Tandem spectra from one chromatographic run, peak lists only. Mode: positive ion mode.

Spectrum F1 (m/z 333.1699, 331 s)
69.071:64 | 81.071:70 | 93.071:53 | 95.086:69 | 105.070:64 | 119.086:62
157.101:67 | 171.117:65 | 173.096:57 | 185.096:58 | 199.111:69 | 213.091:58
227.106:100 | 241.121:85 | 255.099:54 | 269.117:60 | 273.115:82 | 287.129:100
287.165:56 | 301.117:93 | 315.125:86 | 315.160:79

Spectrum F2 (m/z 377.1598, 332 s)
81.071:70 | 95.050:49 | 107.086:51 | 109.065:73 | 119.086:63 | 141.091:90
201.091:49 | 215.106:55 | 227.107:49 | 229.122:53 | 253.123:57 | 257.116:64
271.098:50 | 271.130:59 | 285.114:65 | 299.129:73 | 313.144:51 | 317.142:65
331.155:81 | 345.143:52 | 359.154:100 | 360.144:83

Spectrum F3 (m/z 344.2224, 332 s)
81.071:6 | 83.050:4 | 93.071:4 | 95.086:4 | 102.092:51 | 121.065:3
123.117:9 | 143.085:3 | 158.118:3 | 159.081:3 | 189.091:3 | 211.113:4
225.092:3 | 239.106:4 | 270.206:8 | 274.179:4 | 285.116:3 | 298.217:6
299.129:4 | 326.208:8 | 327.159:3 | 344.218:100

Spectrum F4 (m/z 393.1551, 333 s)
157.102:36 | 159.080:43 | 227.108:47 | 241.123:42 | 245.118:37 | 255.101:47
269.118:44 | 273.114:42 | 287.129:50 | 297.084:56 | 301.145:38 | 315.124:37
329.145:49 | 333.137:40 | 347.152:50 | 357.100:53 | 361.137:53 | 362.123:38
375.116:79 | 375.152:42 | 376.135:37 | 393.159:100

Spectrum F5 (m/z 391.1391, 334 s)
70.066:56 | 93.070:42 | 105.070:44 | 107.086:51 | 109.065:40 | 123.081:37
135.080:46 | 149.023:49 | 161.096:48 | 185.096:40 | 211.111:45 | 239.107:42
243.102:37 | 253.122:41 | 267.101:45 | 285.113:44 | 327.159:54 | 345.133:47
373.126:53 | 373.170:43 | 374.162:53 | 391.143:100

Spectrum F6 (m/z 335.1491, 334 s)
109.065:46 | 120.058:78 | 145.101:50 | 157.101:57 | 164.070:84 | 171.117:49
173.096:69 | 187.111:65 | 196.097:73 | 201.091:59 | 215.107:80 | 229.086:67
229.122:78 | 243.099:46 | 243.137:58 | 257.119:50 | 258.114:52 | 271.133:49
275.126:55 | 289.145:90 | 303.133:100 | 317.141:89

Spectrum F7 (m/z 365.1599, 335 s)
83.050:63 | 119.086:64 | 173.096:65 | 199.112:72 | 215.106:59 | 227.106:64
231.100:61 | 241.122:83 | 245.116:70 | 259.094:69 | 259.133:82 | 273.112:64
287.129:69 | 301.144:87 | 305.140:59 | 319.156:65 | 329.136:64 | 333.143:91
334.129:71 | 347.152:100 | 347.231:61 | 348.146:67

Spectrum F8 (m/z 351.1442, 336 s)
83.050:51 | 145.102:53 | 157.101:69 | 163.075:53 | 173.096:66 | 185.096:73
187.112:64 | 189.091:51 | 199.112:55 | 203.107:71 | 213.091:73 | 217.123:60
227.107:64 | 231.100:69 | 245.117:89 | 273.114:78 | 274.109:56 | 287.129:74
291.127:71 | 305.140:80 | 319.124:93 | 333.137:100

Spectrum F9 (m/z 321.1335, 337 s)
133.101:48 | 145.101:62 | 159.117:55 | 164.070:100 | 171.117:46 | 173.096:65
187.111:48 | 199.111:51 | 201.091:68 | 215.107:90 | 219.100:48 | 229.084:50
229.121:60 | 243.100:63 | 257.116:65 | 257.155:59 | 261.114:67 | 275.128:92
289.117:70 | 303.126:66 | 303.160:60 | 304.120:49

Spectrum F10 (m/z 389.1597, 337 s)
70.066:71 | 81.034:73 | 83.050:68 | 95.050:65 | 105.071:100 | 107.086:68
109.065:86 | 119.086:79 | 123.081:93 | 135.081:67 | 147.081:65 | 161.096:75
173.096:80 | 189.092:76 | 213.091:75 | 223.112:72 | 283.133:68 | 329.142:78
343.156:98 | 344.152:72 | 357.142:88 | 371.154:96

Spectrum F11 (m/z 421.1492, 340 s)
83.050:45 | 95.050:46 | 105.071:44 | 109.065:45 | 119.086:42 | 121.065:42
137.060:41 | 157.101:44 | 227.107:53 | 229.123:52 | 241.123:44 | 255.102:60
269.118:55 | 283.096:41 | 283.133:42 | 343.119:53 | 361.134:48 | 375.146:46
389.128:47 | 403.131:67 | 403.179:62 | 421.152:100

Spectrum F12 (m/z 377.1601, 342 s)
90.056:75 | 95.086:41 | 107.086:44 | 171.117:41 | 185.096:45 | 206.154:70
211.112:42 | 225.128:44 | 227.107:47 | 229.123:52 | 239.107:47 | 243.102:53
253.122:59 | 257.117:45 | 271.098:60 | 271.131:79 | 299.129:51 | 313.144:68
317.141:51 | 331.156:66 | 345.142:54 | 359.152:100

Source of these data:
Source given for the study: environmental samples
Run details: method: laboratory 12; extract: PPL solid-phase extraction; material: marine dissolved organic matter, PPL extract
Study: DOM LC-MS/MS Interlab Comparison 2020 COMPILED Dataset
